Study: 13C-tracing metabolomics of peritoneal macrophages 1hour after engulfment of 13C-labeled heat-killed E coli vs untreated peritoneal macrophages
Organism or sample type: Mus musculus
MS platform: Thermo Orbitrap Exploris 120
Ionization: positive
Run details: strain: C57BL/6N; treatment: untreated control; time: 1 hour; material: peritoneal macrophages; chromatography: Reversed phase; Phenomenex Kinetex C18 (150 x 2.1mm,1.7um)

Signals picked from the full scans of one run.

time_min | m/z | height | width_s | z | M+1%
2.24 | 589.844 | 1.1e5 | 1 | - | -
2.24 | 565.353 | 1.0e5 | 1 | - | -
2.24 | 235.133 | 9.5e4 | 1 | - | -
2.24 | 772.078 | 8.9e4 | 8 | - | -
2.24 | 567.831 | 8.9e4 | 1 | 2 | 73
2.24 | 427.303 | 5.6e4 | 2 | - | -
2.24 | 814.573 | 5.4e4 | 2 | - | -
2.25 | 99.056 | 1.1e6 | 1 | - | -
2.25 | 113.071 | 9.7e5 | 1 | - | -
2.25 | 233.117 | 2.6e5 | 2 | - | -
2.25 | 554.288 | 2.3e5 | 2 | 1 | 34
2.25 | 123.079 | 1.5e5 | 5 | - | -
2.25 | 321.204 | 8.0e4 | 2 | - | -
2.25 | 131.974 | 5.2e4 | 4 | - | -
2.25 | 113.096 | 4.0e5 | 1 | - | -
2.25 | 115.076 | 2.2e5 | 1 | - | -
2.25 | 400.378 | 2.0e5 | 2 | - | -
2.25 | 129.091 | 1.7e5 | 1 | - | -
2.25 | 681.495 | 1.6e5 | 2 | - | -
2.25 | 255.232 | 1.5e5 | 4 | - | -
2.25 | 198.185 | 1.2e5 | 2 | - | -
2.25 | 315.196 | 7.8e4 | 1 | - | -
2.25 | 111.117 | 1.9e5 | 1 | - | -
2.25 | 73.065 | 1.5e5 | 1 | - | -
2.25 | 523.805 | 1.0e5 | 1 | - | -
2.25 | 545.818 | 1.0e5 | 1 | - | -
2.25 | 543.341 | 7.6e4 | 1 | - | -
2.25 | 127.112 | 6.2e4 | 1 | - | -
2.25 | 327.214 | 5.9e4 | 1 | - | -
2.26 | 110.522 | 3.6e5 | 10 | - | -
2.26 | 407.183 | 1.7e5 | 1 | - | -
2.26 | 393.330 | 7.4e4 | 45 | - | -
2.26 | 311.164 | 3.7e5 | 2 | - | -
2.26 | 333.146 | 2.4e5 | 1 | - | -
2.26 | 319.224 | 2.1e5 | 7 | - | -
2.26 | 272.222 | 1.8e5 | 1 | - | -
2.26 | 514.395 | 1.4e5 | 2 | - | -
2.26 | 420.764 | 8.1e4 | 7 | - | -
2.26 | 501.792 | 7.7e4 | 1 | - | -
2.26 | 664.939 | 6.6e4 | 1 | - | -
2.26 | 537.166 | 6.3e4 | 16 | - | -
2.26 | 180.990 | 5.7e4 | 4 | - | -
2.27 | 312.362 | 6.0e5 | 2 | 1 | 21
2.27 | 197.154 | 3.0e5 | 2 | - | -
2.27 | 661.960 | 2.1e5 | 3 | 2 | 78
2.27 | 470.369 | 2.1e5 | 2 | - | -
2.27 | 475.324 | 1.6e5 | 1 | - | -
2.27 | 329.270 | 1.4e5 | 15 | - | -
2.27 | 798.542 | 1.2e5 | 22 | - | -
2.27 | 434.305 | 7.9e4 | 11 | - | -
2.27 | 211.169 | 6.9e4 | 2 | - | -
2.27 | 110.071 | 1.1e6 | 3 | - | -
2.27 | 101.071 | 8.2e5 | 2 | - | -
2.27 | 209.154 | 7.8e5 | 2 | 1 | 18
2.27 | 111.092 | 6.2e5 | 1 | - | -
2.27 | 74.060 | 2.5e5 | 2 | - | -
2.27 | 659.482 | 2.1e5 | 3 | 2 | 68
2.27 | 426.343 | 2.1e5 | 2 | - | -
2.27 | 271.227 | 1.7e5 | 3 | - | -
2.27 | 87.055 | 1.2e5 | 2 | - | -
2.27 | 755.573 | 6.0e4 | 24 | - | -
2.28 | 99.056 | 1.2e6 | 2 | - | -
2.28 | 124.087 | 1.2e6 | 2 | - | -
2.28 | 702.544 | 6.1e5 | 52 | 1 | 40
2.28 | 140.082 | 5.0e5 | 3 | - | -
2.28 | 101.035 | 4.2e5 | 4 | - | -
2.28 | 431.298 | 2.2e5 | 2 | 1 | 23
2.28 | 136.087 | 2.1e5 | 4 | - | -
2.28 | 95.061 | 1.8e5 | 4 | - | -
2.28 | 238.217 | 1.6e5 | 2 | - | -
2.28 | 716.523 | 1.6e5 | 20 | - | -
2.28 | 98.071 | 1.5e5 | 1 | - | -
2.28 | 705.590 | 1.5e5 | 6 | - | -
2.28 | 125.071 | 1.1e5 | 1 | - | -
2.28 | 357.803 | 9.8e4 | 16 | - | -
2.28 | 399.764 | 7.5e4 | 11 | - | -
2.28 | 480.272 | 7.0e4 | 2 | - | -
2.28 | 84.045 | 5.4e4 | 3 | - | -
2.28 | 740.523 | 7.3e5 | 15 | 1 | 47
2.28 | 343.245 | 4.5e5 | 2 | 1 | 17
2.28 | 387.272 | 4.5e5 | 2 | 1 | 21
2.28 | 382.316 | 2.4e5 | 2 | - | -
2.28 | 207.138 | 1.5e5 | 2 | - | -
2.28 | 690.507 | 1.5e5 | 21 | - | -
2.28 | 783.069 | 1.1e5 | 8 | - | -
2.28 | 447.347 | 1.0e5 | 22 | - | -
2.28 | 664.437 | 8.5e4 | 3 | - | -
2.28 | 757.581 | 8.2e4 | 11 | - | -
2.28 | 336.278 | 5.5e4 | 3 | - | -
2.28 | 394.840 | 5.1e4 | 5 | - | -
2.28 | 91.505 | 5.1e4 | 9 | - | -
2.29 | 243.136 | 8.4e5 | 1 | 1 | 17
2.29 | 299.219 | 3.5e5 | 2 | - | -
2.29 | 338.290 | 1.9e5 | 2 | - | -
2.29 | 321.264 | 1.4e5 | 1 | - | -
2.29 | 277.237 | 1.3e5 | 1 | - | -
2.29 | 391.333 | 8.0e4 | 13 | - | -
2.29 | 612.182 | 7.4e4 | 8 | - | -
2.29 | 799.546 | 6.3e4 | 33 | - | -
2.29 | 289.154 | 4.5e5 | 1 | - | -
